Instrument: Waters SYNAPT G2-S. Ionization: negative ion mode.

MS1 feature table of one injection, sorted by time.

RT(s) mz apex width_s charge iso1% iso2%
129 277.002 1.4e3 5 - - -
129 259.118 8.1e2 8 - - -
129 299.023 7.6e2 8 - - -
129 211.027 7.6e2 7 - - -
130 218.997 5.1e3 4 - - -
130 594.152 4.2e3 6 - - -
130 220.062 3.6e3 3 - - -
130 626.083 2.2e3 6 1 27 -
130 249.012 1.5e3 6 - - -
130 274.986 1.3e3 4 - - -
130 120.053 6.8e2 5 - - -
131 266.995 5.5e3 7 - - -
131 457.183 3.8e3 3 - - -
131 178.087 2.8e3 3 - - -
131 661.182 2.3e3 5 - - -
131 357.121 2.1e3 4 - - -
131 255.088 1.8e3 4 - - -
131 282.969 1.4e3 7 - - -
131 334.097 1.3e3 8 - - -
131 373.115 4.1e2 8 - - -
132 230.104 5.5e3 4 - - -
132 709.110 4.3e3 5 - - -
132 181.050 4.0e3 6 - - -
132 129.055 3.5e3 7 - - -
132 378.159 3.3e3 6 - - -
132 188.093 3.0e3 5 - - -
132 279.000 2.8e3 6 - - -
132 385.114 2.6e3 6 - - -
132 172.098 2.6e3 8 - - -
132 214.108 2.6e3 5 - - -
132 435.142 2.5e3 4 - - -
132 617.164 2.0e3 4 - - -
132 137.060 2.0e3 6 - - -
132 320.117 1.9e3 4 - - -
132 269.046 1.1e3 5 - - -
132 345.040 1.1e3 9 - - -
132 128.035 1.0e3 4 - - -
132 590.166 1.0e3 8 - - -
134 307.085 5.7e3 7 - - -
134 363.166 5.5e3 7 - - -
134 593.152 4.6e3 4 - - -
134 247.028 3.1e3 5 - - -
134 377.145 2.3e3 11 - - -
134 336.113 1.9e3 6 - - -
134 449.109 1.6e3 6 - - -
134 387.129 1.4e3 5 - - -
134 302.035 1.2e3 12 - - -
134 345.119 1.2e3 12 - - -
134 511.055 1.2e3 14 1 32 -
134 563.142 1.0e3 5 - - -
134 304.086 6.9e2 23 - - -
134 262.987 5.7e2 7 - - -
134 537.164 5.1e2 6 - - -
135 193.035 5.5e3 6 - - -
135 612.177 5.0e3 4 - - -
135 301.038 4.4e3 3 - - -
135 257.049 2.8e3 3 - - -
135 327.109 2.7e3 10 - - -
135 593.073 1.8e3 6 - - -
135 279.102 1.5e3 6 - - -
135 636.153 1.2e3 6 - - -
135 630.187 1.1e3 3 1 37 -
135 212.437 9.5e2 5 - - -
136 513.071 5.3e3 3 1 24 -
136 322.134 1.7e3 5 - - -
136 270.008 1.3e3 13 - - -
136 261.125 1.2e3 8 - - -
136 614.194 8.0e2 7 - - -
136 212.233 5.9e2 4 - - -
136 247.996 5.6e2 6 - - -
136 229.120 5.1e2 4 - - -
137 335.133 2.5e3 5 1 23 -
137 413.043 2.1e3 3 - - -
137 276.026 1.7e3 7 - - -
137 239.058 1.4e3 6 - - -
137 343.103 1.1e3 8 - - -
137 469.082 1.0e3 4 - - -
137 300.055 7.7e2 4 - - -
137 433.173 6.4e2 20 - - -
137 291.018 5.3e2 4 - - -
137 311.075 5.2e2 5 - - -
137 120.045 4.1e2 4 - - -
138 254.103 4.9e3 3 - - -
138 529.066 2.0e3 5 - - -
138 216.981 1.9e3 11 - - -
138 445.079 1.9e3 9 - - -
138 390.131 1.7e3 5 - - -
138 383.044 1.6e3 7 - - -
138 383.098 1.2e3 6 - - -
138 149.061 1.2e3 7 - - -
138 489.126 9.2e2 6 - - -
138 254.982 8.8e2 15 - - -
138 111.008 7.3e2 16 - - -
138 157.014 3.9e2 8 - - -
138 199.006 3.6e2 8 - - -
139 162.056 5.3e3 7 - - -
139 167.035 3.5e3 5 - - -
139 318.102 3.3e3 6 - - -
139 378.160 2.5e3 9 - - -
139 248.096 1.9e3 7 - - -
139 469.049 1.7e3 4 - - -
139 207.066 1.4e3 3 - - -
139 228.124 1.3e3 11 - - -
139 420.181 7.0e2 13 - - -
140 417.177 4.5e3 5 1 23 -
140 461.106 3.6e3 3 - - -
140 263.023 3.3e3 3 - - -
140 461.073 2.1e3 7 - - -
140 681.132 1.1e3 3 - - -
140 329.088 1.1e3 5 - - -
140 595.168 7.9e2 7 - - -
140 362.126 7.4e2 8 - - -
140 306.138 5.4e2 8 - - -
140 204.006 5.0e2 4 - - -
141 449.109 4.6e3 4 1 20 -
141 321.154 4.4e3 8 - - -
141 289.038 4.0e3 11 - - -
141 330.065 3.4e3 3 - - -
141 376.144 3.0e3 4 - - -
141 281.101 2.9e3 5 - - -
141 153.019 2.7e3 6 - - -
141 344.183 2.4e3 3 - - -
141 334.078 2.4e3 3 - - -
141 405.213 2.3e3 6 - - -
141 549.256 2.1e3 4 - - -
141 377.182 2.0e3 3 - - -
141 297.061 1.9e3 6 - - -
141 551.150 1.9e3 5 - - -
141 337.152 1.9e3 6 - - -
141 397.115 1.4e3 5 - - -
141 121.030 9.6e2 8 - - -
141 304.123 8.9e2 9 - - -
141 443.193 7.7e2 16 - - -
141 271.061 7.3e2 9 - - -
142 296.089 4.3e3 5 - - -
142 566.247 3.1e3 8 - - -
142 375.167 1.3e3 7 - - -
142 190.018 8.2e2 29 - - -
142 329.123 7.8e2 5 - - -
142 385.115 4.0e2 9 - - -
143 609.147 3.4e3 5 1 29 -
143 261.043 3.1e3 4 - - -
143 216.124 2.9e3 5 - - -
143 352.143 2.4e3 8 - - -
143 370.114 2.0e3 4 - - -
143 172.098 1.9e3 6 - - -
143 331.140 1.9e3 6 - - -
143 190.051 1.7e3 7 - - -
143 365.182 1.7e3 5 - - -
143 259.995 1.7e3 12 - - -
143 445.218 1.5e3 6 - - -
143 229.017 1.2e3 5 - - -
143 367.105 9.8e2 9 - - -
143 327.146 6.1e2 7 - - -
143 351.019 5.6e2 23 - - -
143 274.076 5.4e2 15 - - -
143 181.087 4.4e2 6 - - -
143 209.046 4.3e2 12 - - -
143 329.161 3.8e2 16 - - -
143 285.041 3.6e2 6 - - -
145 213.077 5.7e3 5 - - -
145 595.132 5.4e3 5 1 33 -
145 290.107 3.3e3 7 - - -
145 427.071 3.0e3 9 1 23 -
145 157.050 2.5e3 4 - - -
145 162.023 2.4e3 5 - - -
145 211.061 1.9e3 14 - - -
145 113.060 1.6e3 4 - - -
145 285.134 1.5e3 5 - - -
145 563.236 1.4e3 5 - - -
145 191.020 1.4e3 25 - - -
145 672.195 1.4e3 8 - - -
145 351.129 1.4e3 8 - - -
145 272.151 1.4e3 8 - - -
145 524.145 9.9e2 11 - - -
145 228.087 9.3e2 10 - - -
145 167.071 6.0e2 18 - - -
145 374.129 5.7e2 5 - - -
145 447.186 3.6e2 8 - - -
145 303.017 3.5e2 6 - - -
146 203.129 3.7e3 4 - - -
146 625.142 3.7e3 6 - - -
146 424.165 2.6e3 6 1 23 -
146 258.135 2.0e3 7 - - -
146 314.107 1.9e3 3 - - -
146 391.162 1.7e3 7 - - -
146 639.186 1.7e3 3 - - -
146 306.102 1.6e3 9 - - -
146 399.040 1.5e3 8 - - -
146 199.097 1.3e3 8 - - -
146 343.068 1.2e3 7 - - -
146 260.114 1.0e3 10 - - -
146 336.112 1.0e3 5 - - -
146 245.139 1.0e3 6 - - -
146 137.024 9.2e2 9 - - -
146 527.089 6.6e2 22 - - -
146 313.165 6.6e2 7 - - -
146 128.035 5.1e2 8 - - -
146 124.007 5.0e2 20 - - -
147 259.028 4.5e3 6 - - -
147 565.121 3.8e3 4 - - -
147 361.114 3.1e3 7 - - -
147 511.055 1.6e3 10 - - -
147 171.103 1.1e3 6 - - -
147 369.084 8.2e2 10 - - -
147 428.044 5.9e2 15 - - -
147 348.114 4.9e2 8 - - -
147 129.019 4.5e2 19 - - -
147 185.082 4.4e2 9 - - -
148 266.994 4.9e3 20 1 13 -
148 279.018 4.4e3 4 - - -
148 212.093 3.9e3 3 - - -
148 276.090 2.1e3 5 - - -
148 333.156 1.8e3 5 - - -
148 403.125 1.4e3 4 - - -
148 214.108 1.2e3 6 - - -
148 282.969 1.1e3 21 - - -
148 206.082 9.9e2 4 - - -
148 223.061 8.4e2 4 - - -
148 651.122 7.6e2 13 - - -
148 346.133 5.8e2 12 - - -
148 526.040 3.7e2 4 - - -
149 537.198 2.0e3 4 - - -
149 389.146 1.8e3 8 - - -
149 242.104 1.7e3 4 - - -
149 431.192 1.3e3 8 - - -
149 287.056 1.2e3 11 - - -
149 429.214 1.2e3 6 - - -
149 351.070 8.7e2 11 - - -
149 323.026 8.4e2 4 - - -
149 188.038 6.6e2 3 - - -
149 382.016 3.1e2 9 - - -
150 768.179 4.9e3 3 - - -
150 170.082 4.1e3 4 - - -
150 157.086 2.7e3 4 - - -
150 513.015 1.9e3 14 - - -
150 308.118 1.6e3 9 - - -
150 252.088 1.5e3 10 - - -
150 513.108 1.1e3 6 1 24 -
150 287.150 9.4e2 14 - - -
150 580.262 8.2e2 5 - - -
150 202.109 7.6e2 4 - - -
150 311.076 6.3e2 6 - - -
150 357.157 6.0e2 8 - - -
150 405.176 5.4e2 4 - - -
150 405.140 5.3e2 12 - - -
150 433.172 2.9e2 14 - - -
151 456.158 4.4e3 4 - - -
151 222.077 4.2e3 5 - - -
151 240.124 2.3e3 4 - - -
151 371.098 2.3e3 5 - - -
151 354.159 1.5e3 3 - - -
151 257.013 1.2e3 10 - - -
151 244.119 1.1e3 8 - - -
151 147.045 8.3e2 17 - - -
151 499.089 7.2e2 6 - - -
151 647.123 4.6e2 10 - - -
151 259.062 4.6e2 23 - - -
151 365.020 3.6e2 11 - - -
152 121.029 4.0e3 4 - - -
152 666.091 3.1e3 4 - - -
152 699.102 2.3e3 4 - - -
152 535.111 2.1e3 4 - - -
152 529.068 1.9e3 4 - - -
152 367.013 1.7e3 18 1 28 -
152 260.060 1.6e3 4 - - -
152 258.135 1.3e3 5 - - -
152 537.164 1.3e3 3 1 33 -
152 671.201 8.5e2 5 - - -
152 681.162 7.6e2 6 - - -
152 331.104 6.8e2 7 - - -
153 201.113 5.1e3 6 - - -
153 121.065 2.7e3 11 - - -
153 318.101 1.9e3 6 - - -
153 139.039 1.4e3 7 - - -
153 127.076 1.3e3 3 - - -
153 848.301 1.2e3 7 - - -
153 404.174 7.7e2 7 - - -
153 433.208 6.5e2 22 - - -
153 289.166 6.3e2 17 - - -
153 462.967 4.4e2 10 - - -
153 137.060 3.4e2 29 - - -
154 124.040 2.6e3 5 - - -
154 377.183 2.1e3 5 - - -
154 222.027 1.8e3 6 - - -
154 334.133 1.7e3 7 - - -
154 595.131 1.6e3 8 - - -
154 208.061 1.2e3 8 - - -
154 488.029 1.1e3 5 - - -
154 355.141 6.0e2 9 - - -
154 196.007 3.8e2 7 - - -
156 347.135 5.6e3 6 - - -
156 480.005 4.4e3 13 1 24 -
156 294.098 2.6e3 4 - - -
156 446.995 2.5e3 8 - - -
156 292.123 2.3e3 7 - - -
156 669.203 2.0e3 6 - - -
156 399.132 1.9e3 4 - - -
156 376.145 1.7e3 7 - - -
156 495.976 1.4e3 13 - - -
156 407.192 6.5e2 6 - - -
156 418.181 3.5e2 7 - - -
156 421.209 3.0e2 8 - - -
157 285.171 2.2e3 4 - - -
157 332.117 2.1e3 6 - - -
157 387.131 1.9e3 3 - - -
157 419.193 1.4e3 6 - - -
157 343.140 1.1e3 8 - - -
157 373.114 9.2e2 9 - - -
157 445.174 5.2e2 8 - - -
157 528.986 5.1e2 12 - - -
157 181.013 4.9e2 4 - - -
158 349.151 2.8e3 4 - - -
158 217.108 2.7e3 8 - - -
158 263.114 2.2e3 4 - - -
158 415.104 1.9e3 4 - - -
158 337.150 1.6e3 6 - - -
158 417.087 1.1e3 4 - - -
158 331.141 7.5e2 7 - - -
158 614.193 7.0e2 10 - - -
158 305.161 5.9e2 3 - - -
159 461.110 4.2e3 5 1 26 -
159 201.113 3.6e3 4 - - -
159 107.050 3.2e3 3 - - -
159 253.051 3.0e3 3 - - -
159 151.040 1.7e3 4 - - -
159 498.202 1.3e3 7 - - -
159 387.094 7.1e2 9 - - -
159 285.077 6.3e2 4 - - -
159 154.014 4.9e2 10 - - -
159 269.140 4.6e2 25 - - -
159 415.198 4.5e2 7 - - -
159 233.972 3.9e2 12 - - -
159 422.150 3.7e2 7 - - -
159 459.190 3.5e2 8 - - -
159 341.086 3.5e2 11 - - -
159 331.953 3.2e2 11 - - -
160 264.090 2.4e3 5 - - -
160 309.102 1.9e3 3 - - -
160 590.285 1.7e3 19 1 41 -
160 431.194 1.7e3 4 1 29 -
160 358.199 6.8e2 5 - - -
160 612.177 6.5e2 8 - - -
160 383.134 5.0e2 9 - - -
160 116.050 4.7e2 6 - - -
160 301.085 3.6e2 9 - - -
160 395.099 3.5e2 9 - - -
160 331.177 3.3e2 34 - - -
160 566.124 2.9e2 4 - - -
161 228.125 5.6e3 4 - - -
161 397.152 3.8e3 4 1 25 -
161 309.146 1.4e3 5 - - -
161 245.139 1.4e3 5 - - -
161 355.103 1.2e3 3 - - -
161 525.163 1.0e3 4 - - -
161 283.117 8.3e2 4 - - -
161 197.081 4.9e2 13 - - -
161 243.033 4.7e2 6 - - -
161 420.138 4.3e2 5 - - -
161 329.123 3.5e2 8 - - -
161 425.056 3.2e2 10 - - -
161 598.130 3.0e2 8 - - -
162 333.156 5.6e3 4 - - -
162 241.108 5.1e3 4 - - -
162 171.102 5.0e3 4 - - -
162 665.174 4.3e3 5 1 40 -
162 127.076 1.9e3 4 - - -
162 369.118 1.5e3 6 - - -
162 181.087 5.4e2 4 - - -
162 143.071 4.6e2 5 - - -
162 687.158 4.4e2 4 - - -
162 465.142 4.0e2 9 - - -
163 129.055 5.2e3 4 - - -
163 273.171 1.8e3 5 - - -
163 187.098 1.7e3 8 - - -
163 365.086 1.7e3 4 - - -
163 379.197 1.6e3 6 - - -
163 145.066 1.6e3 4 - - -
163 477.177 1.3e3 3 - - -
163 609.182 9.9e2 4 - - -
163 358.097 9.1e2 8 - - -
163 321.146 6.5e2 8 - - -
163 275.113 5.2e2 14 - - -
163 301.038 5.2e2 10 - - -
163 262.010 4.5e2 27 - - -
163 591.285 4.4e2 25 - - -
163 213.113 4.1e2 9 - - -
164 371.135 5.6e3 5 - - -
164 404.195 2.3e3 7 - - -
164 257.139 1.2e3 5 - - -
164 204.066 1.0e3 5 - - -
164 231.124 9.9e2 6 - - -
164 301.129 5.3e2 22 - - -
164 357.120 5.0e2 6 - - -
164 373.142 3.6e2 8 - - -
164 377.189 3.5e2 12 - - -
164 623.164 3.5e2 8 - - -
165 299.077 4.9e3 4 - - -
165 306.138 4.9e3 5 - - -
165 418.208 4.2e3 4 - - -
